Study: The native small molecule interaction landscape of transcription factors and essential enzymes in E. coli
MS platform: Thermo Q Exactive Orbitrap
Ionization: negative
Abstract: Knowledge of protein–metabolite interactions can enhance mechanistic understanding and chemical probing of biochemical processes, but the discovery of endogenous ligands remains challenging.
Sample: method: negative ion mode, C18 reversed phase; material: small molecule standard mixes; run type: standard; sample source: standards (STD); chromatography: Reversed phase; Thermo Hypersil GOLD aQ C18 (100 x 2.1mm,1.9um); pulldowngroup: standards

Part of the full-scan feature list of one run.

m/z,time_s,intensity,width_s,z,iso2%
220.019,210,8.4e4,5,-,-
552.828,210,8.3e4,18,1,34
517.014,210,7.7e4,4,-,-
460.987,210,7.2e4,4,-,-
272.069,210,7.2e4,8,-,-
538.829,210,6.3e4,14,-,-
442.841,210,6.2e4,13,-,-
500.848,210,5.4e4,15,-,-
316.087,210,5.4e4,4,-,-
336.072,210,5.3e4,4,-,-
387.086,210,5.0e4,4,-,-
375.999,210,5.0e4,4,-,-
600.966,210,4.9e4,5,-,-
370.890,210,4.8e4,17,-,-
556.804,210,4.4e4,7,-,-
151.002,210,4.3e4,5,-,-
331.099,210,4.3e4,4,-,-
391.197,210,4.1e4,37,-,-
537.118,210,4.0e4,4,-,-
466.843,210,4.0e4,10,-,-
389.218,210,3.6e4,16,-,-
310.886,210,3.6e4,17,-,-
331.176,210,3.5e4,86,-,-
590.788,210,3.5e4,15,-,-
269.139,210,3.4e4,78,-,-
209.961,210,3.3e4,21,-,-
240.932,210,3.1e4,67,-,-
375.202,210,3.1e4,26,-,-
256.097,210,2.9e4,7,-,-
340.118,210,2.9e4,22,-,-
373.867,210,2.9e4,16,-,-
264.934,210,2.8e4,13,-,-
311.925,210,2.8e4,63,-,-
175.016,210,2.8e4,55,-,-
294.946,210,2.7e4,11,-,-
448.865,210,2.7e4,12,-,-
412.850,210,2.6e4,10,-,-
406.892,210,2.6e4,68,-,-
321.904,210,2.5e4,10,-,-
530.785,210,2.4e4,10,-,-
163.059,210,2.3e4,6,-,-
404.914,210,2.3e4,11,-,-
203.128,210,2.2e4,4,-,-
548.797,210,2.1e4,12,-,-
503.027,211,1.0e5,5,-,-
340.916,211,7.6e4,60,-,-
457.022,211,7.3e4,6,-,-
335.056,211,5.0e4,12,-,-
331.035,211,5.0e4,6,-,-
416.112,211,4.7e4,16,-,-
505.026,211,4.4e4,6,-,-
401.007,211,4.3e4,30,-,-
694.787,211,4.1e4,15,-,-
452.844,211,3.9e4,15,-,-
322.906,211,3.9e4,11,-,-
314.115,211,3.6e4,45,-,-
389.123,211,3.5e4,6,-,-
156.051,211,3.4e4,40,-,-
646.784,211,3.4e4,18,-,-
355.176,211,3.3e4,32,-,-
538.808,211,3.3e4,13,-,-
614.793,211,3.2e4,12,-,-
169.437,211,2.3e4,19,-,-
574.809,211,2.3e4,7,-,-
231.159,211,2.1e4,8,-,-
586.798,211,1.9e4,7,-,-
459.223,211,1.8e4,13,-,-
327.127,212,9.1e4,31,-,-
502.860,212,9.1e4,16,-,-
600.778,212,7.2e4,15,-,-
499.937,212,6.1e4,11,-,-
271.155,212,5.4e4,8,-,-
495.155,212,4.9e4,5,-,-
548.851,212,4.9e4,17,-,-
344.867,212,4.6e4,25,-,-
352.897,212,3.0e4,19,-,-
222.976,212,3.0e4,20,-,-
324.939,212,3.0e4,14,-,-
430.816,212,2.8e4,14,-,-
498.869,212,2.7e4,32,-,-
233.154,212,2.7e4,34,-,-
463.254,212,2.2e4,10,-,-
278.922,212,2.1e4,13,-,-
376.878,213,1.1e5,19,-,-
392.895,213,1.0e5,25,-,-
173.117,213,8.6e4,7,-,-
652.758,213,7.4e4,16,-,-
418.864,213,7.4e4,5,-,-
302.082,213,6.3e4,5,-,-
239.107,213,5.9e4,4,-,-
318.929,213,5.7e4,69,-,-
476.860,213,4.8e4,16,-,-
582.821,213,4.4e4,16,-,-
288.066,213,4.3e4,28,-,-
352.857,213,4.0e4,56,-,-
362.103,213,3.3e4,4,-,-
402.916,213,3.1e4,17,-,-
436.887,213,3.0e4,19,-,-
275.037,213,2.8e4,10,-,-
387.028,213,2.7e4,5,-,-
436.118,213,2.6e4,5,-,-
239.070,213,2.5e4,9,-,-
407.880,213,2.5e4,13,-,-
373.223,213,2.4e4,49,-,-
569.808,213,2.2e4,12,-,-
295.137,214,1.1e5,15,1,-
415.023,214,1.0e5,8,-,-
218.985,214,7.8e4,13,-,-
226.934,214,6.4e4,109,-,-
520.855,214,6.2e4,18,-,-
490.858,214,4.4e4,16,-,-
424.842,214,3.9e4,49,-,-
257.070,214,3.4e4,7,-,-
228.088,214,3.4e4,16,-,-
412.865,214,3.3e4,6,-,-
297.170,214,2.8e4,11,-,-
197.154,214,2.5e4,6,-,-
422.884,215,8.6e4,18,-,-
268.886,215,7.0e4,65,-,-
405.145,215,5.0e4,5,-,-
290.082,215,4.3e4,10,-,-
222.899,215,4.1e4,70,-,-
269.088,215,3.2e4,10,-,-
406.129,215,3.2e4,8,-,-
385.187,215,2.4e4,41,-,-
294.910,215,2.1e4,6,-,-
174.894,215,2.0e4,8,-,-
187.133,216,9.0e4,7,-,-
392.113,216,5.5e4,13,-,-
278.907,216,2.9e4,17,-,-
271.086,216,2.5e4,6,-,-
270.926,216,2.5e4,5,-,-
453.842,216,2.0e4,6,-,-
416.098,217,9.7e4,5,1,-
562.033,217,9.3e4,4,-,-
422.047,217,7.8e4,6,-,-
608.040,217,7.6e4,5,-,-
499.150,217,5.9e4,7,-,-
521.112,217,3.4e4,5,-,-
261.041,217,2.6e4,6,-,-
526.950,218,6.8e4,10,-,-
634.903,218,4.8e4,10,-,-
440.020,218,4.6e4,5,-,-
212.074,218,4.5e4,6,-,-
596.160,218,3.7e4,5,-,-
726.117,218,3.6e4,4,-,-
242.082,218,3.3e4,10,-,-
168.962,218,2.9e4,74,-,-
490.979,219,1.2e5,11,1,-
381.015,219,7.5e4,10,-,-
367.002,219,7.2e4,8,-,-
524.954,219,7.1e4,10,-,-
197.060,219,5.5e4,6,-,-
540.964,219,5.5e4,10,-,-
368.998,219,4.9e4,9,-,-
187.039,219,4.8e4,5,-,-
686.883,219,4.6e4,8,-,-
384.968,219,4.6e4,8,-,-
270.113,219,4.5e4,5,-,-
386.964,219,3.6e4,8,-,-
533.101,219,3.5e4,8,-,-
285.134,219,2.4e4,11,-,-
245.103,219,2.1e4,7,-,-
602.932,220,1.1e5,10,1,-
556.925,220,9.6e4,10,-,-
536.972,220,8.4e4,10,1,-
483.155,220,7.1e4,7,-,-
682.906,220,4.3e4,9,-,-
504.946,220,3.7e4,8,-,-
292.902,220,3.7e4,6,-,-
462.984,220,3.7e4,7,-,-
675.003,220,3.5e4,6,-,-
485.080,220,3.3e4,4,-,-
570.942,220,3.2e4,8,-,-
429.212,220,3.2e4,18,-,-
580.139,220,3.2e4,6,-,-
405.213,220,3.1e4,57,-,-
505.265,220,3.0e4,57,-,-
197.117,220,2.6e4,35,-,-
393.035,220,2.4e4,7,-,-
283.137,220,2.2e4,6,-,-
426.984,221,9.9e4,9,-,-
341.143,221,9.2e4,54,-,-
311.006,221,8.8e4,9,-,-
609.057,221,8.3e4,6,-,-
475.165,221,8.2e4,6,-,-
263.001,221,7.5e4,9,-,-
721.010,221,7.1e4,7,-,-
221.034,221,6.7e4,6,-,-
379.019,221,6.4e4,10,-,-
267.028,221,5.3e4,8,-,-
415.233,221,5.1e4,42,-,-
714.238,221,5.1e4,4,-,-
441.962,221,4.9e4,8,-,-
251.059,221,4.9e4,8,-,-
562.150,221,4.8e4,11,-,-
255.010,221,4.7e4,7,-,-
499.094,221,4.6e4,4,-,-
655.050,221,4.6e4,6,-,-
272.976,221,4.1e4,6,-,-
281.975,221,4.0e4,5,-,-
385.105,221,3.7e4,4,-,-
345.012,221,3.6e4,7,-,-
804.961,221,3.2e4,6,-,-
643.032,221,3.1e4,5,-,-
800.984,221,3.0e4,5,-,-
309.006,221,2.8e4,5,-,-
345.044,221,2.5e4,6,-,-
429.084,222,1.2e5,6,-,-
415.105,222,1.2e5,6,-,-
249.061,222,1.1e5,8,-,-
631.153,222,1.1e5,6,1,-
531.041,222,9.9e4,7,-,-
475.110,222,9.8e4,5,-,-
643.170,222,9.1e4,5,-,-
461.094,222,9.0e4,5,-,-
312.004,222,8.6e4,7,-,-
575.075,222,8.6e4,6,-,-
430.082,222,7.7e4,5,-,-
445.116,222,7.6e4,5,-,-
269.025,222,7.6e4,7,-,-
789.105,222,7.2e4,5,-,-
291.947,222,7.2e4,6,-,-
451.104,222,6.9e4,6,-,-
307.097,222,6.8e4,10,-,-
307.049,222,6.8e4,8,-,-
545.063,222,6.5e4,5,-,-
333.026,222,6.3e4,8,-,-
185.735,222,6.2e4,8,-,-
340.977,222,5.8e4,8,-,-
269.101,222,5.7e4,5,-,-
649.119,222,5.5e4,6,-,-
839.088,222,5.3e4,5,-,-
389.127,222,5.2e4,7,-,-
293.944,222,4.2e4,5,-,-
469.071,222,4.0e4,4,-,-
620.937,222,3.9e4,10,-,-
431.080,222,3.6e4,4,-,-
426.020,222,3.6e4,6,-,-
310.024,222,3.5e4,5,-,-
533.037,222,3.4e4,4,-,-
387.166,222,3.2e4,8,-,-
374.988,222,3.1e4,5,-,-
367.139,222,3.1e4,4,-,-
503.046,222,3.1e4,4,-,-
227.070,222,2.9e4,9,-,-
481.139,222,2.8e4,16,-,-
170.067,222,2.6e4,26,-,-
443.228,222,2.5e4,31,-,-
257.081,223,1.3e5,10,1,-
591.052,223,6.6e4,6,-,-
461.076,223,5.9e4,5,-,-
440.964,223,5.2e4,8,-,-
579.153,223,5.2e4,4,-,-
377.124,223,4.5e4,7,-,-
245.175,223,4.3e4,8,-,-
497.096,223,3.7e4,4,-,-
271.097,223,3.7e4,22,-,-
692.890,223,3.3e4,6,-,-
510.972,223,3.1e4,8,-,-
449.239,223,3.0e4,44,-,-
399.202,223,2.5e4,33,-,-
538.969,223,2.4e4,6,-,-
845.154,224,1.1e5,3,-,-
653.227,224,1.1e5,4,-,-
598.028,224,7.9e4,4,-,-
489.270,224,4.1e4,44,-,-
527.115,224,3.8e4,4,-,-
581.140,225,1.2e5,4,-,-
587.090,225,9.2e4,4,-,-
681.071,225,9.2e4,4,-,-
254.082,225,8.7e4,4,-,-
576.165,225,6.3e4,11,-,-
228.102,225,5.6e4,12,-,-
396.108,225,4.9e4,49,-,-
598.896,225,3.8e4,4,-,-
188.034,225,3.8e4,4,-,-
357.109,225,3.3e4,4,-,-
227.107,225,3.1e4,8,-,-
359.171,225,3.0e4,36,-,-
309.153,226,1.1e5,13,-,-
299.056,226,1.1e5,8,-,-
285.113,226,8.6e4,5,-,-
255.160,226,7.1e4,22,-,-
511.058,226,5.4e4,4,-,-
399.067,226,5.0e4,5,-,-
296.092,226,4.1e4,4,-,-
433.244,226,2.6e4,39,-,-
393.119,227,8.0e4,5,-,-
330.044,227,6.4e4,5,-,-
477.084,227,6.1e4,6,-,-
395.117,227,5.1e4,5,-,-
347.126,227,4.2e4,5,-,-
255.066,227,3.9e4,5,-,-
438.949,227,3.1e4,5,-,-
171.044,227,2.5e4,7,-,-
369.192,227,2.4e4,37,-,-
384.949,227,2.4e4,6,-,-
525.159,228,1.3e5,4,-,-
345.110,228,1.3e5,5,-,-
329.061,228,1.3e5,5,-,-
509.043,228,1.2e5,5,-,-
341.001,228,1.1e5,6,-,-
488.963,228,1.1e5,8,-,-
521.061,228,1.0e5,5,-,-
355.016,228,9.1e4,6,-,-
666.996,228,7.8e4,4,-,-
379.086,228,6.7e4,4,-,-
331.011,228,6.3e4,6,-,-
219.019,228,5.2e4,6,-,-
379.000,228,5.1e4,6,-,-
309.989,228,5.0e4,6,-,-
680.892,228,4.1e4,6,-,-
188.841,228,4.1e4,5,-,-
267.010,228,4.0e4,5,-,-
249.044,228,3.8e4,6,-,-
252.994,228,3.2e4,4,-,-
506.960,228,2.3e4,4,-,-
470.958,229,1.3e5,8,-,-
454.981,229,1.1e5,7,1,-
325.023,229,1.1e5,6,-,-
600.916,229,7.8e4,7,-,-
424.969,229,7.6e4,6,-,-
247.046,229,7.5e4,6,-,-
401.128,229,7.3e4,6,-,-
524.935,229,7.1e4,8,-,-
534.956,229,6.3e4,7,-,-
605.026,229,6.0e4,4,-,-
554.910,229,5.8e4,7,-,-
447.167,229,5.8e4,4,-,-
527.009,229,5.6e4,4,-,-
538.948,229,5.2e4,7,-,-
308.991,229,5.1e4,6,-,-
377.004,229,5.0e4,6,-,-
618.923,229,4.3e4,8,-,-
387.112,229,4.1e4,4,-,-
364.986,229,4.1e4,6,-,-
260.986,229,3.9e4,4,-,-
716.979,229,3.9e4,4,-,-
632.888,229,3.9e4,6,-,-
439.946,229,3.7e4,5,-,-
305.034,229,3.4e4,7,-,-
568.926,229,3.4e4,5,-,-
270.961,229,3.2e4,5,-,-
273.171,229,2.5e4,25,-,-
460.969,229,2.4e4,6,-,-
410.947,230,1.2e5,7,1,36
431.859,230,8.0e4,6,-,-
321.174,230,8.0e4,12,-,-
283.155,230,5.5e4,30,-,-
522.939,230,4.3e4,7,-,-
272.959,230,3.8e4,15,-,-
382.952,230,3.4e4,7,-,-
622.899,230,2.9e4,6,-,-
429.213,230,2.8e4,20,-,-
281.139,230,2.7e4,23,-,-
342.146,230,2.1e4,10,-,-
371.171,230,2.1e4,15,-,-
199.133,231,1.2e5,22,-,-
481.165,231,5.7e4,5,-,-
427.110,231,4.9e4,15,-,-
259.191,231,3.1e4,13,-,-
263.129,231,2.4e4,17,-,-
551.307,231,2.3e4,15,-,-
493.265,231,2.3e4,13,-,-
156.051,231,2.1e4,12,-,-
367.151,231,1.9e4,4,-,-
259.050,232,9.4e4,5,-,-
343.107,232,7.8e4,6,-,-
253.144,232,7.1e4,6,-,-
429.108,232,6.0e4,4,-,-
285.171,232,4.7e4,43,-,-
259.155,232,3.7e4,26,-,-
389.008,232,3.4e4,4,-,-
401.218,232,2.9e4,35,-,-
175.075,232,2.8e4,5,-,-
345.087,232,1.9e4,5,-,-
257.103,232,1.8e4,13,-,-
215.128,233,9.8e4,13,-,-
309.174,233,9.7e4,13,-,-
201.149,233,8.0e4,11,-,-
420.145,233,5.0e4,4,-,-
415.023,233,5.0e4,40,-,-
343.212,233,4.6e4,63,-,-
223.094,233,3.8e4,58,-,-
280.912,233,3.4e4,13,-,-
417.249,233,2.6e4,23,-,-
401.007,233,2.6e4,11,-,-
196.943,233,2.5e4,10,-,-
359.207,233,2.5e4,52,-,-
172.829,233,2.5e4,29,-,-
301.072,233,2.2e4,26,-,-
269.088,233,2.0e4,12,-,-
406.877,234,1.3e5,14,-,-
286.072,234,1.2e5,4,-,-
279.164,234,1.1e5,12,-,-
324.124,234,8.3e4,4,-,-
380.878,234,4.9e4,13,-,-
456.086,234,4.7e4,4,-,-
438.864,234,3.7e4,17,-,-
